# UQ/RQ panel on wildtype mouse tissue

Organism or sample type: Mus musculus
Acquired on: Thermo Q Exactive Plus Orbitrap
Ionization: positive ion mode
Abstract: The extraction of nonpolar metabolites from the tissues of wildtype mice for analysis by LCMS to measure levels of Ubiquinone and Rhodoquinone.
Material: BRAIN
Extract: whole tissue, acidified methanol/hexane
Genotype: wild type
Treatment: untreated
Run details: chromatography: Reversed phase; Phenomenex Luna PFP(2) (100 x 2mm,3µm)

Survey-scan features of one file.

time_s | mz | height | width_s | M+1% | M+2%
117 | 805.563 | 3.7e4 | 13 | - | -
117 | 749.548 | 2.8e4 | 2 | - | -
117 | 842.568 | 3.1e4 | 2 | - | -
117 | 925.511 | 2.6e4 | 12 | - | -
117 | 839.531 | 9.1e4 | 2 | - | -
118 | 889.576 | 4.3e4 | 11 | - | -
118 | 879.739 | 4.5e4 | 6 | - | -
118 | 828.544 | 3.1e4 | 1 | - | -
118 | 852.514 | 2.8e4 | 1 | - | -
118 | 797.590 | 6.2e4 | 6 | - | -
118 | 765.525 | 2.8e4 | 4 | - | -
119 | 773.576 | 4.2e4 | 3 | - | -
119 | 760.215 | 3.6e4 | 2 | - | -
119 | 828.569 | 4.1e4 | 1 | - | -
119 | 862.521 | 3.0e4 | 5 | - | -
119 | 850.548 | 4.6e4 | 2 | 56 | -
119 | 848.549 | 4.5e4 | 4 | - | -
119 | 822.547 | 4.9e4 | 6 | 48 | -
119 | 761.216 | 2.5e4 | 2 | - | -
119 | 797.593 | 5.5e4 | 3 | - | -
119 | 600.513 | 4.3e4 | 7 | - | -
119 | 886.547 | 3.8e4 | 2 | - | -
119 | 738.570 | 3.2e4 | 12 | - | -
119 | 918.544 | 3.6e4 | 14 | - | -
120 | 721.558 | 4.6e4 | 27 | - | -
120 | 760.810 | 6.2e4 | 2 | - | -
120 | 875.789 | 4.6e4 | 9 | - | -
120 | 641.512 | 2.5e4 | 10 | - | -
120 | 748.583 | 6.9e4 | 2 | - | -
120 | 854.731 | 3.4e4 | 13 | - | -
120 | 872.553 | 3.1e4 | 7 | - | -
120 | 870.754 | 2.8e4 | 9 | - | -
120 | 880.505 | 4.4e4 | 17 | - | -
120 | 886.535 | 3.2e4 | 1 | - | -
120 | 863.521 | 2.7e4 | 6 | - | -
121 | 885.785 | 4.2e4 | 13 | - | -
121 | 858.743 | 6.7e4 | 3 | - | -
121 | 918.546 | 4.2e4 | 3 | - | -
121 | 820.559 | 4.0e4 | 1 | - | -
121 | 749.545 | 2.9e4 | 3 | - | -
